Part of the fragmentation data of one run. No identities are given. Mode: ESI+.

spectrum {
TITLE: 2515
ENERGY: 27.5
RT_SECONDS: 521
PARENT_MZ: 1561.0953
184.074,100; 146.982,38;
646.493,28; 645.487,27;
769.480,24; 571.472,16;
671.505,16; 578.571,15;
754.540,15; 577.567,14;
760.624,12; 770.481,11;
701.559,11; 1026.742,10;
1110.542,10; 1265.359,10;
542.480,10; 672.512,9;
572.475,9; 549.494,8;
683.652,8; 214.024,6
}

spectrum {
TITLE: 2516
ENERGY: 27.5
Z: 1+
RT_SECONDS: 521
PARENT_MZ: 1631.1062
184.074,100; 577.561,15;
146.982,12; 671.504,12;
645.488,11; 1078.849,9;
1321.444,8; 646.481,8;
502.858,7; 436.574,6;
374.930,6; 338.326,5;
212.356,4; 144.953,4;
138.298,4; 154.461,4;
153.991,4; 127.434,3
}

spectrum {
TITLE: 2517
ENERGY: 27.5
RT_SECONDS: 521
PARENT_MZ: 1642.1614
184.074,100; 185.077,15;
645.486,9; 186.078,9;
146.982,7; 1297.639,7;
1107.548,7; 574.695,6;
916.977,6; 394.334,5;
325.405,5; 254.980,5;
193.732,5; 296.275,4;
125.969,3; 117.914,3
}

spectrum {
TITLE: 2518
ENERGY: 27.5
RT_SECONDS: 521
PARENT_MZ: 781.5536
184.074,100; 185.078,10;
91.954,7; 91.948,5;
86.097,5; 212.105,3;
125.000,2
}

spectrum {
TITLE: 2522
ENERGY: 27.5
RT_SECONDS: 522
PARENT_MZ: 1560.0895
645.488,100; 146.982,73;
571.474,54; 769.486,48;
577.568,39; 549.492,30;
184.074,30; 754.537,29;
671.504,27; 760.630,26;
695.462,25; 828.550,23;
198.090,20; 542.494,20;
543.500,18; 578.572,17;
701.562,16; 685.219,15;
504.564,14; 495.761,14;
398.352,13; 244.900,11
}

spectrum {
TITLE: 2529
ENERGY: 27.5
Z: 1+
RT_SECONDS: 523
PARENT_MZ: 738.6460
184.074,100; 86.097,4
}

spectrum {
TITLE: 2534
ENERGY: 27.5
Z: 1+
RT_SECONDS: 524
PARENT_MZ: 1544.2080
184.074,100; 578.568,10;
702.567,7; 577.565,6;
701.554,5; 146.982,4;
621.489,4; 972.300,3;
1153.930,3; 622.499,2;
125.000,2; 1085.681,2;
1030.593,2; 429.875,2
}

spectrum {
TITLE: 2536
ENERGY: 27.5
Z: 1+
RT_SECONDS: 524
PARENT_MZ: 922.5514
671.502,100; 146.982,46;
91.950,30; 795.493,27;
86.097,23; 854.565,12;
649.521,11; 91.956,5;
513.238,5; 184.073,5;
196.959,4; 191.006,4;
402.334,4; 196.152,4;
174.023,3; 79.015,3
}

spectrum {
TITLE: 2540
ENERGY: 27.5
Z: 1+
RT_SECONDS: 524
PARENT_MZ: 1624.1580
184.074,100; 621.489,22;
146.982,17; 645.493,15;
671.508,13; 745.480,12;
577.566,11; 804.549,10;
701.557,10; 769.478,9;
646.490,8; 906.024,8;
488.583,7; 444.575,6;
291.459,5; 198.089,5;
137.317,5; 179.476,5;
174.626,5; 144.318,4;
112.900,4; 120.242,3
}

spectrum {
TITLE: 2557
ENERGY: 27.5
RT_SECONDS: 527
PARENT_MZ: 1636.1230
671.504,100; 621.491,97;
1631.700,62; 445.124,54;
795.492,46; 432.272,45;
184.075,42; 529.823,40;
331.729,39; 216.776,34;
188.582,34; 207.721,33;
182.906,32; 179.390,31;
133.243,25; 128.020,22
}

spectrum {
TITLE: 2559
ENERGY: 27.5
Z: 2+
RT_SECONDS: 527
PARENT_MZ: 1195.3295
621.488,100; 745.481,47;
804.554,42; 622.491,30;
805.558,18; 746.483,16;
599.506,9; 313.275,6;
600.512,3; 489.242,3
}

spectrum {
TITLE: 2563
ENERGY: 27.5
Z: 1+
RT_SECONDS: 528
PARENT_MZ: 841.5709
91.952,100; 184.074,87;
594.532,35; 199.891,32
}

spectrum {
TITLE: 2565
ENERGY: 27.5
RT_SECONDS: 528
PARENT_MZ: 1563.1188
184.074,100; 782.574,4;
125.000,4; 621.492,2
}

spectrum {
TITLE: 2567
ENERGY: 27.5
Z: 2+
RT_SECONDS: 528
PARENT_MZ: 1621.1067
621.486,100; 804.562,71;
745.482,51; 2638.410,31;
1831.739,31; 622.492,29;
1785.014,28; 2122.851,26;
778.314,26; 1479.934,25;
969.471,21; 357.865,18;
235.598,18; 224.878,14
}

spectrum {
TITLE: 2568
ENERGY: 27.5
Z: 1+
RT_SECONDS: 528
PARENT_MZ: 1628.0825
621.492,100; 184.074,90;
924.459,50; 847.430,47;
438.265,45; 381.016,43;
269.681,40; 232.995,39;
176.882,37; 180.952,36;
205.368,35; 201.249,33
}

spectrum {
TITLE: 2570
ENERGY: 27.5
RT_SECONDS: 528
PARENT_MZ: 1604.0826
184.074,100; 465.408,22;
850.528,22; 498.920,21;
486.714,20; 567.891,20;
661.002,20; 206.055,19;
227.256,17; 256.809,16;
378.431,16; 293.795,16;
130.262,10
}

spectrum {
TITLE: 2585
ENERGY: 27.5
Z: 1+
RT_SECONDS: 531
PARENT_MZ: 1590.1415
184.074,100; 125.000,3;
782.573,2; 185.078,2
}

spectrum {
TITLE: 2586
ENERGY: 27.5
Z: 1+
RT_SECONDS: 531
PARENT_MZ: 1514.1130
184.074,100; 125.000,3
}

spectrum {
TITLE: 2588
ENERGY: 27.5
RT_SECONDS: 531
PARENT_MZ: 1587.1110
621.487,100; 622.490,57;
745.480,34; 146.982,28;
804.554,23; 746.482,20;
805.556,17; 599.505,9;
313.276,7; 184.074,5;
198.090,5; 600.511,5;
489.239,3
}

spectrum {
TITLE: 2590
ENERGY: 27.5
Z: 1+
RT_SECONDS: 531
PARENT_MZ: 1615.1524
184.074,100; 185.077,6;
125.000,3; 507.800,3;
198.090,2
}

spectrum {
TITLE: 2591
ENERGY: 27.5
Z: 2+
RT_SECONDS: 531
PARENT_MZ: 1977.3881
621.487,100; 804.555,81;
745.481,60; 805.560,17;
622.492,13; 746.484,10;
599.504,7; 1193.835,4;
1586.121,4; 313.274,4;
489.242,3; 796.597,3;
478.330,3; 1537.128,2;
1194.333,2; 1024.477,2;
526.334,2
}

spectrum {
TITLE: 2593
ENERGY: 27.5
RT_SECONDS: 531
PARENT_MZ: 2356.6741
184.074,100; 621.488,20;
804.556,12; 745.485,11;
782.570,7; 185.077,4;
783.577,4; 622.491,3;
198.089,3
}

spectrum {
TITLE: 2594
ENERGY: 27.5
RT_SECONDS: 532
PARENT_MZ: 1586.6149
621.487,100; 745.481,36;
804.555,25; 146.982,20;
622.491,14; 599.507,9;
746.485,5; 313.273,5;
805.560,5; 198.090,4;
489.241,3
}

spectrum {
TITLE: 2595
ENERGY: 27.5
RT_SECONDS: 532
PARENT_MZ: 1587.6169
621.488,100; 622.491,76;
184.074,39; 745.481,34;
146.982,30; 746.483,29;
805.557,23; 804.553,23;
599.505,8; 623.496,7;
198.089,6; 313.275,6;
600.510,6; 489.239,5;
806.566,4; 747.486,4
}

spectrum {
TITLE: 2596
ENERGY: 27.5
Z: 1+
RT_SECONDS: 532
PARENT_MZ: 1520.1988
184.074,100; 125.000,5;
349.085,3; 320.246,3;
551.033,3; 377.977,2;
406.919,2; 232.149,2;
297.279,2; 108.903,2;
180.795,2
}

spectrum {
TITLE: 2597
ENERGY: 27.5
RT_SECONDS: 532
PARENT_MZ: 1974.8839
184.074,100; 478.331,78;
526.331,74; 198.089,54;
820.523,40; 1192.833,36;
802.051,31; 1192.320,26;
868.524,22; 761.448,21;
673.424,21; 599.505,20;
1643.748,18; 1122.665,18;
442.324,17; 313.276,16;
821.545,16; 216.200,10
}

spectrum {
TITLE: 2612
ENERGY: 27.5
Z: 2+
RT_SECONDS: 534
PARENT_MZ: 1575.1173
621.487,100; 804.553,65;
745.480,57; 622.491,38;
782.572,35; 805.556,29;
746.484,24; 783.577,16;
526.331,13; 599.505,8;
313.275,6; 623.494,5;
1565.124,5; 600.513,4;
1587.090,4; 478.331,4;
527.335,4; 1795.848,3;
1184.847,3; 804.404,3;
496.344,3; 1185.353,3
}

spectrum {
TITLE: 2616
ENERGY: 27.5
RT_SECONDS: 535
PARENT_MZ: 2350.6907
184.074,100; 185.077,8;
621.486,7; 783.579,4;
782.576,4; 186.078,4;
745.478,3; 804.557,3;
198.089,3
}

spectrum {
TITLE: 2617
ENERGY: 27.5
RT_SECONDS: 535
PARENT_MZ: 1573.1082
184.074,100; 185.077,4;
125.000,4; 794.511,3;
922.382,3; 963.081,3;
806.021,2; 320.186,2
}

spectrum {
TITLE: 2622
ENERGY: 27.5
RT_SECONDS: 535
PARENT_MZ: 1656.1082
184.074,100; 1195.285,13;
571.502,11; 1013.520,11;
249.263,8; 197.864,7;
132.310,7; 150.338,7;
204.608,6; 127.455,6;
133.135,6
}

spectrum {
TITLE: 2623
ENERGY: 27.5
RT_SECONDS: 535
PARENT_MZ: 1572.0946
184.074,100; 647.509,3;
782.571,2; 1288.298,2;
748.634,2
}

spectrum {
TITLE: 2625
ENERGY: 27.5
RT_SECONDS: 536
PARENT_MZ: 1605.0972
184.074,100; 526.333,47;
198.089,26; 328.338,21;
665.733,18; 185.077,15;
182.534,14; 269.689,14;
197.853,13; 257.710,12;
115.020,9
}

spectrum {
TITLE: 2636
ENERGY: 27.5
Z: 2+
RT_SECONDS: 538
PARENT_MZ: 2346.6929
782.571,100; 783.575,27;
1564.134,16; 1565.133,11;
804.561,8; 796.590,6;
621.493,5; 745.479,4;
797.595,3; 746.486,3;
2203.582,3; 2306.201,3;
1847.872,3; 684.581,3;
507.958,3; 1030.061,3;
784.078,3; 549.063,3;
569.283,2; 572.257,2;
428.216,2
}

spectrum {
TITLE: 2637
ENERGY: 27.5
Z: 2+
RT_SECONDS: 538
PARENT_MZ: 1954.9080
782.572,100; 783.580,34;
1564.137,20; 1565.133,13;
621.489,7; 796.587,5;
784.581,5; 3424.956,5;
1588.317,5; 1362.510,5;
1580.360,4; 805.559,4;
496.346,4; 804.553,4;
622.492,4; 712.870,4;
526.947,3
}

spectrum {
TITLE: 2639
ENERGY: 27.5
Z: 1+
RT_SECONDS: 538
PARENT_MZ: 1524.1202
184.074,100; 125.000,4;
782.572,2
}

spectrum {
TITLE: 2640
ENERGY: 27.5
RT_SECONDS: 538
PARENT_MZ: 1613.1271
621.486,100; 647.503,91;
648.506,60; 146.982,58;
622.490,54; 745.481,32;
771.497,31; 772.501,23;
184.074,22; 804.551,22;
746.490,20; 830.571,19;
831.571,12; 805.555,12;
599.506,10; 625.523,8;
198.089,8; 339.290,7;
313.277,6; 489.243,6;
600.503,4; 507.866,4
}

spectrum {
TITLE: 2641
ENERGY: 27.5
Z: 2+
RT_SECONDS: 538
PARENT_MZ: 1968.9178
782.572,100; 783.575,32;
621.487,23; 804.556,22;
808.588,21; 805.559,16;
745.479,16; 622.491,15;
746.484,10; 1565.134,9;
1564.135,9; 809.592,7;
806.564,7; 1590.140,6;
796.590,5; 784.581,5;
623.496,5; 747.486,4;
807.568,3; 1591.143,3;
647.499,3; 526.333,3
}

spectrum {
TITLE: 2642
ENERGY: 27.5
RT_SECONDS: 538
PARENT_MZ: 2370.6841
184.074,100; 621.488,77;
622.490,44; 745.480,37;
804.555,33; 805.558,23;
746.484,16; 198.090,13;
647.503,10; 623.492,9;
599.506,6; 806.569,6;
782.569,5; 185.077,5;
313.275,4; 747.487,4;
771.498,4; 622.588,3;
648.507,3; 830.571,3;
808.585,2; 597.488,2
}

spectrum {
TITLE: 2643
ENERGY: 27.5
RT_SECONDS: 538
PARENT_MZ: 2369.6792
621.487,100; 184.074,51;
745.480,44; 804.554,42;
622.490,39; 805.558,22;
746.485,20; 198.090,12;
599.511,8; 647.504,7;
623.496,6; 313.274,5;
806.564,4; 782.574,4;
771.495,4; 747.485,3;
489.241,3; 600.508,3;
830.568,3; 648.503,3;
597.490,2; 185.077,2
}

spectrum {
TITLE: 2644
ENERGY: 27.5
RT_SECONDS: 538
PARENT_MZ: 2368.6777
621.487,100; 184.074,56;
804.554,50; 745.480,44;
622.492,26; 805.555,13;
746.486,13; 198.089,9;
599.504,7; 313.275,5;
1599.634,5; 1727.638,4;
489.241,4; 647.505,4;
782.568,3; 648.515,3;
623.503,3; 600.513,3;
598.835,3; 507.874,3;
809.619,3; 185.076,3
}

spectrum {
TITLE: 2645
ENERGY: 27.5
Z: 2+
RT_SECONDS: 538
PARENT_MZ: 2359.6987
782.571,100; 804.554,51;
621.491,41; 783.578,31;
745.479,29; 808.589,29;
805.559,28; 746.480,21;
622.493,16; 809.596,10;
1564.112,10; 806.560,9;
1591.129,8; 1565.132,8;
747.495,8; 1590.118,7;
2620.762,7; 784.589,6;
781.568,5; 456.334,5;
419.780,5; 488.317,4
}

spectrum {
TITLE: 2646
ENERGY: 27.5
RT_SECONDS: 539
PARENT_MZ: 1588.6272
184.074,100; 621.487,23;
622.491,16; 146.982,9;
745.479,8; 746.486,6;
623.495,6; 647.501,5;
804.550,5; 805.555,4;
198.089,4; 125.000,3;
782.571,3; 599.505,3;
747.492,2; 806.565,2;
526.337,2
}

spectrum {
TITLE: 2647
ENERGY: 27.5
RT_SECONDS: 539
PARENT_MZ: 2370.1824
621.487,100; 184.074,65;
804.554,40; 745.481,38;
622.491,37; 746.482,21;
805.561,18; 198.089,13;
647.506,9; 623.491,8;
599.505,8; 747.494,6;
830.576,5; 771.497,5;
600.509,4; 782.577,4;
185.077,4; 313.274,4;
806.557,3; 648.507,3;
441.234,3; 1283.063,3
}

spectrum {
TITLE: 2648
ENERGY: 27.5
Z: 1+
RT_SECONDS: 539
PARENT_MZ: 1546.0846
184.074,100; 621.487,27;
745.484,9; 146.982,7;
804.558,6; 782.569,5;
125.000,3; 305.426,2
}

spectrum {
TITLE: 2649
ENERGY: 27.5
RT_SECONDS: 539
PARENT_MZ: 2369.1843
621.487,100; 184.074,52;
745.481,46; 804.554,43;
622.491,32; 805.554,16;
746.486,15; 198.090,10;
599.509,10; 647.503,6;
185.077,4; 782.572,4;
489.240,4; 1784.502,4;
810.242,4; 830.581,3;
313.275,3; 747.493,3;
597.489,2; 336.585,2;
494.286,2; 355.359,2
}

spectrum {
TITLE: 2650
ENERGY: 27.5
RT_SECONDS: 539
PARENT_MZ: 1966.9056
184.074,100; 621.487,50;
745.483,21; 804.555,21;
622.489,19; 146.982,12;
805.557,9; 746.487,8;
782.581,5; 198.089,4;
185.077,4; 599.503,4;
621.587,4; 646.103,3;
1091.172,3; 526.332,3;
1063.306,3; 313.274,3;
246.028,2; 326.783,2;
197.561,2
}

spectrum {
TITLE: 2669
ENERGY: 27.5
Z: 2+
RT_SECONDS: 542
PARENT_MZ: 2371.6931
830.571,100; 780.554,88;
647.503,80; 804.557,78;
597.487,67; 621.487,60;
721.476,54; 771.493,53;
745.481,43; 781.558,37;
805.561,35; 648.502,34;
722.485,32; 622.491,30;
831.575,30; 772.503,22;
575.507,21; 598.488,19;
782.572,19; 746.489,18;
808.583,11; 1475.536,11
}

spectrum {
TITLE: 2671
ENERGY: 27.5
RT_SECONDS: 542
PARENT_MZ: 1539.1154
184.074,100; 597.488,26;
146.982,24; 598.490,15;
721.480,12; 780.552,11;
781.555,9; 575.504,6;
722.484,6; 198.090,4;
576.512,4; 125.000,3;
782.563,2
}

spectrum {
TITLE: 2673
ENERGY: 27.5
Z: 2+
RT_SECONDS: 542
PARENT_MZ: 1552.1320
780.554,100; 597.486,80;
721.479,53; 621.488,45;
781.558,36; 804.551,35;
758.576,34; 598.491,29;
782.569,27; 622.493,21;
745.474,21; 830.572,19;
575.506,19; 805.562,18;
507.843,16; 3077.514,15;
2060.949,15; 502.335,15;
722.479,14; 1114.665,13;
1223.200,11
}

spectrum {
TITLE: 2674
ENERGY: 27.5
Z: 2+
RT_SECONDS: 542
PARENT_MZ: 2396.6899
647.506,100; 830.569,83;
4739.888,60; 507.922,51;
2794.281,51; 568.511,44;
587.029,39; 627.750,39;
341.789,34
}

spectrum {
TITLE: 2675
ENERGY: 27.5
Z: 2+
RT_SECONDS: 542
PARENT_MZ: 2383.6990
771.496,100; 830.567,93;
780.554,90; 2340.870,84;
781.563,82; 647.493,69;
602.883,64; 354.955,55
}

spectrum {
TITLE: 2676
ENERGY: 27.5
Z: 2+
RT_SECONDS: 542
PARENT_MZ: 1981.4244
647.504,100; 597.482,73;
830.558,73; 781.552,68;
648.502,65; 780.552,60;
3371.609,57; 621.487,51;
622.489,50; 1983.953,49;
336.935,37; 285.285,34;
327.856,31
}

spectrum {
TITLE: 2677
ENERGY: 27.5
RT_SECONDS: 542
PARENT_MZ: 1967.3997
184.074,100; 597.489,90;
146.982,82; 647.505,74;
721.480,73; 771.495,46;
621.488,45; 780.559,43;
830.568,35; 622.493,33;
598.489,28; 575.512,26;
202.310,17; 180.149,15;
150.422,15
}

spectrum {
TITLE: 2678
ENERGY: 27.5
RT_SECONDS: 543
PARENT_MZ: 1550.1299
184.074,100; 597.489,5;
780.555,5; 1499.589,4;
1433.624,4; 621.489,4;
764.084,3; 521.387,3;
185.077,3; 572.580,3;
378.284,3; 436.116,2;
146.981,2
}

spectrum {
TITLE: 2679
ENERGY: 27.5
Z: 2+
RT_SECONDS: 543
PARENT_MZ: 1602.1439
1274.048,100; 1332.664,89;
914.670,84; 414.407,77;
288.825,73; 516.570,73;
532.021,72
}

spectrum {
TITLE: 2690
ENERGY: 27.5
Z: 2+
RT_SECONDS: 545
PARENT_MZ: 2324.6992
758.572,100; 808.587,54;
780.555,33; 781.560,28;
759.578,22; 597.484,20;
1566.154,19; 782.566,17;
721.482,15; 1516.131,11;
809.591,9; 722.484,9;
1517.146,8; 598.493,8;
723.487,6; 575.507,6;
1986.119,6; 755.336,6;
831.568,6; 647.507,6;
445.785,5; 359.949,4
}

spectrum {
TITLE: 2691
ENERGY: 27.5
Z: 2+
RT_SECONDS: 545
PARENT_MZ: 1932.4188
780.553,100; 597.487,78;
758.572,69; 721.478,51;
781.559,49; 598.491,42;
722.482,29; 759.571,27;
782.567,27; 647.506,20;
808.589,20; 830.574,20;
771.500,20; 575.507,13;
831.572,13; 1517.151,11;
1538.079,9; 3108.598,8;
772.604,7; 1553.629,7;
1567.138,7; 723.487,7
}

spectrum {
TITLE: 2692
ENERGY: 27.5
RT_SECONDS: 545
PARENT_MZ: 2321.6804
597.487,100; 184.074,99;
780.553,71; 721.482,56;
575.510,33; 598.494,28;
647.502,24; 781.558,19;
198.089,18; 830.559,12;
722.482,11; 804.552,8;
771.501,8; 621.487,8;
581.359,8; 1692.556,8;
185.078,7; 741.916,6;
382.329,5; 272.057,5;
182.668,4; 161.260,4
}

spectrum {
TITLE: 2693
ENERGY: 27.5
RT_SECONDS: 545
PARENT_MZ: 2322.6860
184.074,100; 597.488,60;
780.554,49; 721.480,39;
598.492,32; 647.501,19;
781.554,19; 575.501,15;
198.090,14; 722.477,14;
771.500,8; 830.576,7;
648.510,7; 782.556,6;
576.509,6; 831.576,5;
1996.864,5; 621.490,5;
1310.565,5; 758.569,5;
772.495,4; 622.867,4
}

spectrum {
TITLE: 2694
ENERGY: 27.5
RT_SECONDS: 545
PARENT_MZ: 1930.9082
184.074,100; 597.490,46;
721.480,25; 146.982,23;
780.555,22; 598.492,15;
575.507,10; 198.089,9;
781.559,8; 621.487,6;
745.483,6; 1750.749,6;
722.495,6; 622.496,6;
759.584,6; 1200.627,6;
576.507,5; 737.380,5;
1107.452,5; 485.541,4;
265.854,4; 296.154,3
}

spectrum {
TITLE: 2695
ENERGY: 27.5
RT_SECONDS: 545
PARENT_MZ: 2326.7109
184.074,100; 185.077,10;
759.580,4; 758.574,4;
198.089,3; 808.588,2
}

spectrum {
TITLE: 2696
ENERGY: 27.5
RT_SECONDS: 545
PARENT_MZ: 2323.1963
184.074,100; 597.488,45;
780.555,31; 721.483,28;
598.492,23; 722.485,19;
781.558,19; 647.508,11;
198.089,10; 575.508,9;
648.511,8; 782.557,7;
771.499,7; 758.578,6;
599.493,6; 830.570,4;
576.514,4; 783.427,4;
507.761,4; 621.494,4;
912.393,4; 723.484,3
}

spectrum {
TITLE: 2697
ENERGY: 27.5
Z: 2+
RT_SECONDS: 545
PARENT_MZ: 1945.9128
758.570,100; 808.588,53;
759.582,33; 2692.112,21;
662.076,21; 780.555,20;
831.613,19; 313.981,12
}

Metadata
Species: Mus musculus
Acquired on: Thermo Q Exactive Orbitrap
Run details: medium: high-fat diet; material: blood plasma; treatment: dimethyl fumarate; sample source: Plasma; diet: HFD; chromatography: Reversed phase; Thermo Acclaim C30 (150 x 2.1mm,3um)
Study: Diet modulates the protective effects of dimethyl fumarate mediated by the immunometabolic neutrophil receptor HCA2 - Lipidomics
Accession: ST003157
